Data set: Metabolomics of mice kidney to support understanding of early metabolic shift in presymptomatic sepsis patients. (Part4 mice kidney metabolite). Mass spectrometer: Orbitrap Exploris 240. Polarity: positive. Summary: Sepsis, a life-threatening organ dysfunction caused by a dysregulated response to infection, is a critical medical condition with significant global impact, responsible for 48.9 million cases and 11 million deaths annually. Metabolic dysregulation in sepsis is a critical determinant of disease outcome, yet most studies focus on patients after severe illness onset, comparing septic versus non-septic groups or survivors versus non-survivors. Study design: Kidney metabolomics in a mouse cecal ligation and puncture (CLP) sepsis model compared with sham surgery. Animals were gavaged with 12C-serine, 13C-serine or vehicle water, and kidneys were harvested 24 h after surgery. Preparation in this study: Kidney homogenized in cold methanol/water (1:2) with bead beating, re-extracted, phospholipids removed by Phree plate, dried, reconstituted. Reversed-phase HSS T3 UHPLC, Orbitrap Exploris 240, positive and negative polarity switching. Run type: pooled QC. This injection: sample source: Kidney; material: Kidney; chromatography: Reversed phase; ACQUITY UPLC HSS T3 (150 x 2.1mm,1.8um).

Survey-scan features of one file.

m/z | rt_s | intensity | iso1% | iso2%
536.338 | 419 | 8.1e6 | 55 | -
435.240 | 419 | 5.2e6 | 43 | -
763.401 | 419 | 2.4e6 | - | -
826.935 | 419 | 2.3e6 | - | -
344.255 | 420 | 8.9e6 | 18 | -
618.888 | 420 | 7.3e6 | 69 | -
366.237 | 420 | 3.7e6 | 18 | -
318.181 | 421 | 2.7e6 | - | -
783.685 | 421 | 3.2e6 | 57 | -
783.936 | 421 | 2.9e6 | - | -
627.150 | 421 | 2.3e6 | - | -
529.330 | 422 | 1.7e7 | 60 | -
277.158 | 422 | 1.0e7 | 13 | -
778.431 | 422 | 3.7e6 | 146 | -
787.189 | 422 | 2.5e6 | 53 | -
540.304 | 425 | 1.2e7 | 58 | -
827.435 | 425 | 5.3e6 | 82 | -
708.933 | 426 | 2.8e6 | 79 | -
241.204 | 427 | 2.4e6 | - | -
259.202 | 427 | 5.7e7 | 14 | 1
281.184 | 427 | 7.0e6 | 13 | -
517.396 | 427 | 5.5e6 | 27 | 4
593.328 | 428 | 2.9e6 | 33 | -
745.744 | 428 | 2.4e6 | - | -
821.458 | 428 | 2.2e6 | 67 | -
352.160 | 429 | 2.3e7 | 16 | 2
275.113 | 429 | 1.2e7 | 13 | -
357.116 | 429 | 3.5e6 | 13 | -
332.197 | 429 | 3.2e6 | - | -
514.360 | 430 | 6.4e6 | 31 | -
209.201 | 431 | 6.4e6 | 14 | -
840.227 | 432 | 3.5e6 | 66 | -
840.478 | 432 | 3.3e6 | 13 | -
672.383 | 432 | 3.1e6 | - | -
672.584 | 432 | 2.9e6 | - | -
251.185 | 433 | 2.4e6 | 14 | -
293.186 | 433 | 2.3e7 | 18 | -
315.168 | 433 | 4.1e6 | 15 | -
218.211 | 433 | 4.0e6 | - | -
749.425 | 433 | 3.4e6 | 125 | -
897.994 | 433 | 2.3e6 | 80 | -
332.197 | 435 | 3.3e6 | 22 | -
183.078 | 435 | 3.0e6 | 7 | -
613.429 | 436 | 6.2e6 | 36 | -
161.096 | 436 | 2.8e6 | - | -
651.873 | 437 | 2.3e6 | 75 | -
338.175 | 437 | 6.6e6 | 23 | -
225.043 | 437 | 3.5e6 | - | -
163.133 | 439 | 1.4e7 | 8 | -
107.070 | 439 | 6.0e6 | - | -
89.060 | 439 | 4.2e6 | - | -
358.270 | 440 | 4.2e6 | 18 | -
171.149 | 443 | 2.6e7 | 10 | -
322.210 | 443 | 3.9e6 | - | -
300.228 | 443 | 3.3e6 | - | -
255.207 | 443 | 2.2e6 | - | -
200.165 | 443 | 6.6e6 | 10 | -
254.173 | 443 | 3.0e6 | - | -
627.445 | 444 | 2.4e7 | 35 | 8
243.088 | 444 | 3.4e6 | - | -
225.043 | 444 | 3.1e6 | - | -
649.427 | 444 | 2.7e6 | - | -
828.946 | 445 | 2.6e6 | - | -
652.154 | 447 | 1.0e7 | - | -
651.954 | 447 | 1.0e7 | - | -
814.690 | 447 | 8.5e6 | 67 | -
652.355 | 447 | 6.6e6 | - | -
814.440 | 447 | 5.8e6 | 152 | -
651.754 | 447 | 5.6e6 | 25 | -
728.406 | 447 | 3.6e6 | - | -
728.606 | 447 | 3.2e6 | - | -
652.555 | 447 | 3.2e6 | - | -
728.807 | 447 | 2.3e6 | - | -
543.463 | 447 | 2.3e6 | - | -
748.419 | 449 | 2.2e6 | - | -
775.232 | 449 | 4.0e6 | - | -
646.362 | 449 | 3.0e6 | - | -
551.028 | 449 | 3.0e6 | - | -
550.885 | 449 | 2.6e6 | - | -
551.171 | 449 | 2.6e6 | - | -
781.619 | 449 | 2.2e6 | - | -
771.037 | 450 | 6.2e7 | - | -
770.836 | 450 | 6.0e7 | 9 | -
771.237 | 450 | 5.0e7 | - | -
642.698 | 450 | 4.8e7 | - | -
642.532 | 450 | 4.1e7 | 91 | -
771.437 | 450 | 2.9e7 | - | -
770.636 | 450 | 2.6e7 | 63 | -
703.635 | 450 | 2.4e7 | 50 | -
642.365 | 450 | 2.2e7 | 21 | -
643.032 | 450 | 2.1e7 | - | -
703.384 | 450 | 1.6e7 | 127 | -
963.294 | 450 | 6.7e6 | 79 | -
963.544 | 450 | 6.7e6 | - | -
775.433 | 450 | 4.8e6 | - | -
563.109 | 450 | 3.3e6 | - | -
775.633 | 450 | 3.3e6 | - | -
964.046 | 450 | 3.2e6 | - | -
85.672 | 450 | 3.0e6 | - | -
963.041 | 450 | 2.7e6 | - | -
781.821 | 450 | 2.6e6 | - | -
646.195 | 450 | 2.5e6 | 101 | -
562.908 | 450 | 2.4e6 | - | -
85.694 | 450 | 2.4e6 | - | -
71.412 | 450 | 2.3e6 | - | -
651.518 | 450 | 2.3e6 | 79 | -
937.509 | 451 | 4.0e6 | 167 | -
563.310 | 451 | 2.7e6 | - | -
187.126 | 453 | 1.1e7 | - | -
214.090 | 454 | 6.4e6 | - | -
364.197 | 455 | 8.1e6 | 17 | -
369.152 | 455 | 4.1e6 | - | -
214.180 | 455 | 2.5e6 | - | -
287.149 | 455 | 2.3e6 | - | -
798.866 | 457 | 2.4e6 | - | -
683.546 | 459 | 1.3e7 | 62 | -
683.379 | 459 | 1.1e7 | 110 | -
820.053 | 459 | 1.1e7 | - | -
819.853 | 459 | 9.6e6 | 15 | -
820.254 | 459 | 8.8e6 | - | -
820.454 | 459 | 6.2e6 | - | -
246.243 | 459 | 5.3e6 | 15 | -
683.212 | 459 | 4.8e6 | 32 | -
819.652 | 459 | 4.7e6 | 72 | -
570.423 | 459 | 3.6e6 | 32 | -
87.044 | 459 | 2.5e6 | - | -
332.161 | 460 | 2.2e6 | - | -
226.180 | 463 | 1.4e7 | 13 | -
244.191 | 463 | 5.1e6 | - | -
266.173 | 463 | 3.5e6 | - | -
299.062 | 464 | 2.7e6 | - | -
228.196 | 465 | 7.3e7 | 14 | 1
282.204 | 465 | 2.4e7 | 15 | -
211.169 | 465 | 6.2e6 | 13 | -
175.148 | 465 | 3.6e6 | - | -
229.180 | 465 | 2.7e6 | - | -
163.112 | 466 | 2.2e7 | 13 | -
250.178 | 466 | 2.1e7 | 14 | -
193.159 | 466 | 5.8e6 | 15 | -
135.080 | 466 | 3.2e6 | - | -
810.597 | 466 | 2.5e6 | - | -
810.690 | 466 | 2.2e6 | - | -
223.064 | 470 | 1.0e8 | - | -
87.080 | 470 | 2.6e7 | - | -
263.056 | 470 | 1.5e7 | - | -
224.063 | 470 | 1.3e7 | 9 | 6
225.061 | 470 | 1.0e7 | - | -
225.043 | 470 | 4.2e6 | - | -
237.079 | 470 | 2.5e6 | - | -
158.154 | 472 | 4.9e6 | 9 | -
327.008 | 473 | 1.7e7 | 9 | 97
251.000 | 473 | 5.3e6 | 6 | 66
331.002 | 473 | 5.0e6 | 10 | 10
87.080 | 474 | 2.9e7 | - | -
393.286 | 474 | 1.1e7 | 22 | -
73.065 | 474 | 8.5e6 | - | -
376.260 | 474 | 3.4e6 | 22 | -
239.162 | 478 | 6.1e6 | 12 | -
83.085 | 478 | 5.2e6 | - | -
199.169 | 478 | 4.4e6 | 13 | -
274.274 | 482 | 2.9e7 | 18 | 1
338.342 | 482 | 9.8e6 | 25 | -
360.324 | 483 | 3.0e6 | 26 | -
87.080 | 484 | 3.0e7 | - | -
415.212 | 484 | 1.3e7 | 28 | 4
432.238 | 484 | 8.0e6 | 26 | 4
101.096 | 484 | 5.4e6 | - | -
287.269 | 487 | 8.6e6 | 18 | -
288.290 | 488 | 3.7e6 | 17 | -
231.159 | 488 | 2.9e6 | 14 | -
191.143 | 489 | 4.2e6 | 12 | -
256.227 | 489 | 2.6e6 | 18 | -
101.096 | 492 | 6.1e6 | - | -
279.102 | 493 | 1.3e7 | 22 | 2
251.070 | 493 | 3.2e6 | 16 | -
325.144 | 495 | 5.0e6 | 22 | -
101.096 | 496 | 6.6e6 | - | -
535.335 | 496 | 2.2e6 | 17 | -
223.064 | 497 | 1.7e7 | - | -
297.082 | 497 | 7.6e6 | - | -
337.075 | 497 | 3.2e6 | 21 | 11
315.093 | 497 | 3.2e6 | 22 | 15
224.062 | 497 | 2.3e6 | - | -
299.062 | 497 | 2.2e6 | - | -
579.362 | 500 | 3.2e6 | 68 | -
601.375 | 500 | 2.9e6 | 66 | -
101.096 | 501 | 6.0e6 | - | -
535.335 | 501 | 3.9e6 | 58 | -
557.348 | 501 | 3.4e6 | 61 | -
513.322 | 501 | 3.5e6 | 55 | -
491.309 | 501 | 3.3e6 | 57 | -
469.296 | 501 | 2.9e6 | 55 | -
327.078 | 501 | 2.3e6 | 20 | -
700.427 | 503 | 2.2e6 | 40 | -
345.275 | 504 | 3.1e6 | 19 | -
324.275 | 509 | 3.0e6 | 19 | -
343.296 | 510 | 3.5e6 | 22 | -
299.162 | 511 | 3.6e6 | 18 | -
161.096 | 511 | 3.1e6 | 12 | -
277.180 | 511 | 2.7e6 | 21 | -
101.096 | 512 | 5.1e6 | - | -
87.080 | 512 | 2.6e7 | - | -
302.305 | 518 | 4.1e6 | 17 | -
245.175 | 520 | 6.1e6 | 14 | -
115.039 | 520 | 4.4e6 | 5 | -
171.102 | 520 | 2.9e6 | 9 | -
101.096 | 523 | 4.9e6 | - | -
249.185 | 526 | 3.1e6 | 18 | -
430.346 | 528 | 4.1e8 | 28 | 4
842.659 | 528 | 2.1e8 | 56 | 15
825.633 | 528 | 5.6e7 | 50 | 17
377.299 | 528 | 4.5e7 | 27 | 3
847.615 | 528 | 3.4e7 | 50 | 15
87.080 | 528 | 3.1e7 | - | -
359.288 | 528 | 1.3e7 | 30 | 3
435.302 | 528 | 1.2e7 | 29 | 6
395.309 | 528 | 9.7e6 | 27 | 4
358.282 | 528 | 8.7e6 | - | -
101.096 | 528 | 5.5e6 | - | -
93.741 | 528 | 5.1e6 | - | -
841.653 | 528 | 3.7e6 | - | -
429.340 | 528 | 3.4e6 | - | -
879.551 | 528 | 2.6e6 | 66 | -
91.738 | 528 | 2.2e6 | - | -
202.078 | 529 | 5.8e6 | 12 | -
331.248 | 531 | 1.3e7 | 19 | -
87.080 | 531 | 2.7e7 | - | -
371.240 | 531 | 1.3e7 | 22 | 3
313.144 | 531 | 7.5e6 | 21 | -
205.086 | 531 | 5.1e6 | 14 | -
91.054 | 531 | 3.9e6 | - | -
149.023 | 532 | 7.7e6 | 9 | -
279.159 | 533 | 6.7e6 | 18 | -
244.227 | 533 | 6.1e6 | 15 | -
259.190 | 535 | 4.8e6 | 15 | -
200.201 | 536 | 1.1e7 | 14 | -
389.112 | 536 | 5.6e6 | 32 | 20
297.082 | 536 | 4.8e6 | - | -
223.064 | 536 | 2.2e6 | - | -
149.023 | 538 | 1.6e7 | 9 | -
279.159 | 538 | 1.3e7 | 18 | -
163.039 | 538 | 3.9e6 | 11 | -
301.141 | 538 | 3.4e6 | 18 | -
205.086 | 539 | 1.3e7 | 13 | -
297.204 | 543 | 3.0e6 | 15 | -
257.211 | 544 | 4.0e6 | 16 | -
349.259 | 545 | 1.3e7 | 21 | 3
366.285 | 545 | 1.0e7 | 20 | 3
371.240 | 545 | 7.0e7 | 20 | 3
331.248 | 545 | 3.7e7 | 20 | 3
387.215 | 545 | 4.0e6 | 20 | 7
87.080 | 546 | 2.9e7 | - | -
416.368 | 549 | 3.0e6 | 29 | -
440.268 | 550 | 2.5e6 | 21 | -
73.065 | 553 | 7.9e6 | - | -
101.096 | 553 | 5.8e6 | - | -
787.871 | 553 | 2.4e6 | - | -
787.983 | 554 | 2.6e6 | - | -
746.563 | 554 | 3.0e6 | 17 | -
746.510 | 554 | 2.8e6 | - | -
746.616 | 554 | 2.6e6 | 29 | -
788.038 | 554 | 2.3e6 | - | -
787.927 | 555 | 2.7e6 | - | -
297.204 | 556 | 4.7e7 | 16 | 2
257.211 | 556 | 2.6e7 | 16 | 1
275.222 | 556 | 1.8e7 | 17 | -
399.236 | 556 | 4.3e6 | 19 | -
460.294 | 556 | 3.4e6 | 26 | -
571.418 | 556 | 3.1e6 | 32 | -
380.337 | 556 | 2.8e6 | 22 | -
746.458 | 556 | 2.7e6 | - | -
313.178 | 556 | 2.4e6 | 17 | -
183.174 | 556 | 2.3e6 | - | -
746.669 | 556 | 2.4e6 | 35 | 23
788.094 | 556 | 2.4e6 | - | -
251.201 | 558 | 3.7e6 | 15 | -
424.364 | 560 | 4.4e6 | 24 | -
504.320 | 560 | 3.5e6 | 26 | -
101.096 | 562 | 5.7e6 | - | -
468.390 | 564 | 4.5e6 | 25 | 5
427.267 | 565 | 2.8e6 | 25 | -
87.080 | 566 | 2.9e7 | - | -
376.342 | 566 | 2.9e6 | 28 | -
381.298 | 566 | 1.6e7 | 22 | 3
359.316 | 566 | 9.1e6 | 24 | 4
341.305 | 566 | 2.8e6 | 23 | -
101.096 | 569 | 5.4e6 | - | -
512.416 | 569 | 2.8e6 | 31 | -
247.227 | 573 | 2.4e6 | 15 | -
101.096 | 574 | 5.5e6 | - | -
87.080 | 576 | 2.9e7 | - | -
427.267 | 579 | 2.6e6 | 25 | -
287.222 | 581 | 1.9e7 | 18 | 2
245.175 | 581 | 5.9e6 | 14 | -
199.169 | 584 | 2.1e7 | 13 | 1
111.117 | 584 | 1.0e7 | 8 | -
304.248 | 584 | 7.0e6 | 17 | -
101.096 | 585 | 5.6e6 | - | -
73.065 | 594 | 6.5e6 | - | -
101.096 | 594 | 5.3e6 | - | -
568.340 | 598 | 5.6e6 | 32 | 7
544.340 | 601 | 4.9e6 | 29 | 5
87.080 | 602 | 2.8e7 | - | -
520.340 | 602 | 1.0e7 | 29 | 5
73.065 | 608 | 6.6e6 | - | -
101.096 | 610 | 5.1e6 | - | -
101.096 | 616 | 5.2e6 | - | -
251.047 | 617 | 6.0e6 | 13 | -
87.080 | 619 | 2.8e7 | - | -
73.065 | 619 | 6.2e6 | - | -
73.065 | 623 | 6.2e6 | - | -
73.065 | 626 | 6.3e6 | - | -
73.065 | 629 | 6.5e6 | - | -
87.080 | 631 | 2.5e7 | - | -
87.080 | 633 | 2.7e7 | - | -
73.065 | 634 | 6.5e6 | - | -
87.080 | 635 | 2.6e7 | - | -
73.065 | 637 | 6.6e6 | - | -
325.235 | 639 | 2.7e6 | 20 | -
163.977 | 652 | 2.3e6 | - | -
101.096 | 655 | 5.3e6 | - | -
87.080 | 660 | 2.7e7 | - | -
73.065 | 664 | 6.7e6 | - | -
101.096 | 664 | 5.3e6 | - | -
391.284 | 667 | 2.9e6 | 25 | 4
101.096 | 677 | 5.2e6 | - | -
73.065 | 680 | 6.4e6 | - | -
73.065 | 689 | 6.4e6 | - | -
101.096 | 689 | 5.3e6 | - | -
87.080 | 693 | 2.8e7 | - | -
73.065 | 693 | 7.2e6 | - | -
682.290 | 693 | 2.3e6 | - | -
87.080 | 697 | 2.7e7 | - | -
73.065 | 699 | 6.2e6 | - | -
73.065 | 706 | 6.2e6 | - | -
87.080 | 709 | 2.8e7 | - | -
101.096 | 709 | 5.3e6 | - | -
73.065 | 713 | 6.4e6 | - | -
101.096 | 714 | 5.3e6 | - | -
440.410 | 714 | 2.5e6 | 28 | 5
256.264 | 731 | 4.1e6 | 18 | -
87.080 | 738 | 2.7e7 | - | -
73.065 | 738 | 6.3e6 | - | -
73.065 | 741 | 6.4e6 | - | -
101.096 | 744 | 5.2e6 | - | -
87.080 | 747 | 2.6e7 | - | -
101.096 | 748 | 5.0e6 | - | -
73.065 | 752 | 6.7e6 | - | -
101.096 | 752 | 5.2e6 | - | -
87.080 | 757 | 2.8e7 | - | -
73.065 | 761 | 6.3e6 | - | -
101.096 | 765 | 5.2e6 | - | -
87.080 | 770 | 2.6e7 | - | -
101.096 | 776 | 5.2e6 | - | -
73.065 | 776 | 6.4e6 | - | -
87.080 | 777 | 2.7e7 | - | -
353.266 | 780 | 1.6e7 | 22 | 3
331.284 | 781 | 8.7e6 | 21 | 2
313.274 | 781 | 4.0e6 | 21 | 3
101.096 | 786 | 5.1e6 | - | -
73.065 | 788 | 6.4e6 | - | -
73.065 | 792 | 6.2e6 | - | -
101.096 | 792 | 5.2e6 | - | -
87.080 | 796 | 2.5e7 | - | -
485.811 | 799 | 5.5e7 | 14 | 7
503.822 | 799 | 4.0e7 | - | -
87.080 | 799 | 2.9e7 | - | -
471.796 | 799 | 1.9e7 | - | -
294.920 | 799 | 1.4e7 | - | -
489.806 | 799 | 1.1e7 | - | -
470.812 | 799 | 1.1e7 | - | -
483.816 | 799 | 1.0e7 | - | -
517.838 | 799 | 8.9e6 | - | -
453.785 | 799 | 8.1e6 | - | -
73.065 | 799 | 7.0e6 | - | -
488.822 | 799 | 7.0e6 | - | -
101.096 | 799 | 5.4e6 | - | -
677.335 | 799 | 3.7e6 | 33 | -
680.481 | 799 | 3.6e6 | 50 | 13
163.977 | 799 | 3.5e6 | - | -
469.800 | 799 | 3.4e6 | - | -
663.454 | 799 | 2.7e6 | 40 | 15
73.065 | 807 | 6.2e6 | - | -
73.065 | 815 | 6.4e6 | - | -
101.096 | 815 | 5.2e6 | - | -
101.096 | 822 | 5.3e6 | - | -
73.065 | 822 | 6.4e6 | - | -
73.065 | 837 | 6.3e6 | - | -
87.080 | 838 | 2.8e7 | - | -
73.065 | 849 | 6.3e6 | - | -
101.096 | 849 | 5.1e6 | - | -
101.096 | 854 | 5.3e6 | - | -
101.096 | 861 | 5.1e6 | - | -
73.065 | 864 | 6.0e6 | - | -
101.096 | 864 | 5.2e6 | - | -
87.080 | 866 | 2.6e7 | 0 | -
73.065 | 878 | 5.8e6 | - | -
73.065 | 879 | 6.4e6 | - | -
101.096 | 879 | 5.2e6 | - | -
312.326 | 879 | 2.8e6 | 21 | 2
101.096 | 884 | 5.2e6 | - | -
101.096 | 890 | 5.1e6 | - | -
101.096 | 896 | 5.2e6 | - | -
73.065 | 898 | 5.8e6 | - | -
